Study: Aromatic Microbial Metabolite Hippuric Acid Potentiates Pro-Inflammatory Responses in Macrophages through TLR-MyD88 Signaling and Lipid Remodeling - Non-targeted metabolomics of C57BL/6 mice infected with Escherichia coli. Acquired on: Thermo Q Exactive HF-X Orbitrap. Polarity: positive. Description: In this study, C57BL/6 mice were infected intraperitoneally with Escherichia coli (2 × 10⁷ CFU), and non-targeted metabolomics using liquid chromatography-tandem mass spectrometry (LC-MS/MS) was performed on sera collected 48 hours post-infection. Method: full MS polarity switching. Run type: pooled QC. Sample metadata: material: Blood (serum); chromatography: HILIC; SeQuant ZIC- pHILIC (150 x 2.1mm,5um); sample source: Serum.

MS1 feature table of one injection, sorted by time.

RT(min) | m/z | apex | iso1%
20.56 | 171.113 | 2.5e6 | -
20.56 | 172.134 | 2.2e6 | -
20.56 | 130.159 | 1.7e6 | -
20.58 | 332.332 | 3.5e5 | 29
20.61 | 114.092 | 6.2e6 | -
20.61 | 279.160 | 2.4e6 | -
20.63 | 172.134 | 2.2e6 | -
20.65 | 168.124 | 3.4e6 | -
20.69 | 239.140 | 5.7e6 | -
20.69 | 88.076 | 3.6e6 | -
20.71 | 135.102 | 5.0e6 | -
20.81 | 151.097 | 5.8e6 | -
20.83 | 88.076 | 3.7e6 | -
20.87 | 168.124 | 3.7e6 | -
20.87 | 172.134 | 2.2e6 | -
20.88 | 239.140 | 6.6e6 | -
20.88 | 217.108 | 2.8e6 | -
20.98 | 151.097 | 5.8e6 | -
20.98 | 195.123 | 4.5e6 | -
20.98 | 88.076 | 3.6e6 | -
20.98 | 171.113 | 2.8e6 | -
20.98 | 304.300 | 2.7e5 | -
21.04 | 88.076 | 3.7e6 | -
21.06 | 114.092 | 6.4e6 | -
21.06 | 217.108 | 2.6e6 | -
21.12 | 239.140 | 6.7e6 | -
21.12 | 195.123 | 4.8e6 | -
21.15 | 194.085 | 1.8e6 | -
21.23 | 172.134 | 2.5e6 | -
21.25 | 135.102 | 5.2e6 | -
21.27 | 114.092 | 6.2e6 | -
21.40 | 279.160 | 2.7e6 | -
21.42 | 194.085 | 1.9e6 | -
21.44 | 168.124 | 4.4e6 | -
21.44 | 130.159 | 2.0e6 | -
21.54 | 135.102 | 5.2e6 | -
21.54 | 195.123 | 5.1e6 | -
21.54 | 168.124 | 4.7e6 | -
21.54 | 141.114 | 2.6e6 | -
21.56 | 151.097 | 6.7e6 | -
21.56 | 88.076 | 5.2e6 | -
21.62 | 228.233 | 3.0e5 | 16
21.63 | 171.113 | 4.0e6 | -
21.65 | 195.123 | 5.4e6 | -
21.67 | 168.124 | 4.7e6 | -
21.67 | 141.114 | 3.1e6 | -
21.69 | 114.092 | 6.4e6 | -
21.73 | 104.071 | 5.7e6 | -
21.77 | 135.102 | 4.9e6 | -
21.77 | 171.113 | 4.0e6 | -
21.77 | 141.114 | 3.3e6 | -
21.79 | 130.159 | 2.6e6 | -
21.79 | 194.085 | 2.1e6 | -
21.83 | 104.071 | 6.2e6 | -
21.83 | 114.092 | 6.0e6 | -
21.87 | 151.097 | 6.6e6 | -
21.87 | 171.113 | 4.3e6 | -
21.87 | 194.085 | 2.4e6 | -
21.88 | 89.079 | 3.8e5 | -
21.98 | 135.102 | 5.0e6 | -
21.98 | 122.082 | 1.5e6 | -
22.08 | 114.092 | 6.6e6 | -
22.12 | 104.071 | 6.7e6 | -
22.13 | 194.085 | 2.5e6 | -
22.23 | 130.159 | 3.2e6 | -
22.38 | 141.114 | 4.3e6 | -
22.40 | 130.159 | 3.4e6 | -
22.40 | 194.085 | 2.7e6 | -
22.50 | 217.108 | 2.9e6 | -
22.60 | 151.097 | 6.8e6 | -
22.60 | 171.113 | 4.9e6 | -
22.60 | 194.085 | 2.9e6 | -
22.63 | 168.124 | 4.7e6 | -
22.65 | 141.114 | 4.2e6 | -
22.65 | 88.076 | 4.2e6 | -
22.65 | 130.159 | 3.7e6 | -
22.67 | 171.113 | 5.0e6 | -
22.71 | 135.102 | 4.9e6 | -
22.73 | 194.085 | 3.1e6 | -
22.75 | 141.114 | 4.5e6 | -
22.75 | 130.159 | 4.0e6 | -
22.94 | 195.123 | 5.8e6 | -
22.94 | 171.113 | 5.6e6 | -
22.94 | 168.124 | 4.8e6 | -
22.94 | 194.085 | 3.5e6 | -
22.96 | 114.092 | 6.5e6 | -
22.96 | 279.160 | 2.7e6 | -
22.98 | 61.040 | 1.8e6 | -
23.09 | 114.092 | 6.7e6 | -
23.09 | 130.159 | 4.5e6 | -
23.11 | 168.124 | 5.0e6 | -
23.11 | 141.114 | 4.4e6 | -
23.11 | 194.085 | 3.4e6 | -
23.11 | 279.160 | 2.9e6 | -
23.11 | 61.040 | 2.1e6 | -
23.21 | 217.108 | 2.7e6 | -
23.34 | 171.113 | 5.9e6 | -
23.34 | 135.102 | 5.1e6 | -
23.42 | 114.092 | 6.7e6 | -
23.46 | 130.159 | 4.8e6 | -
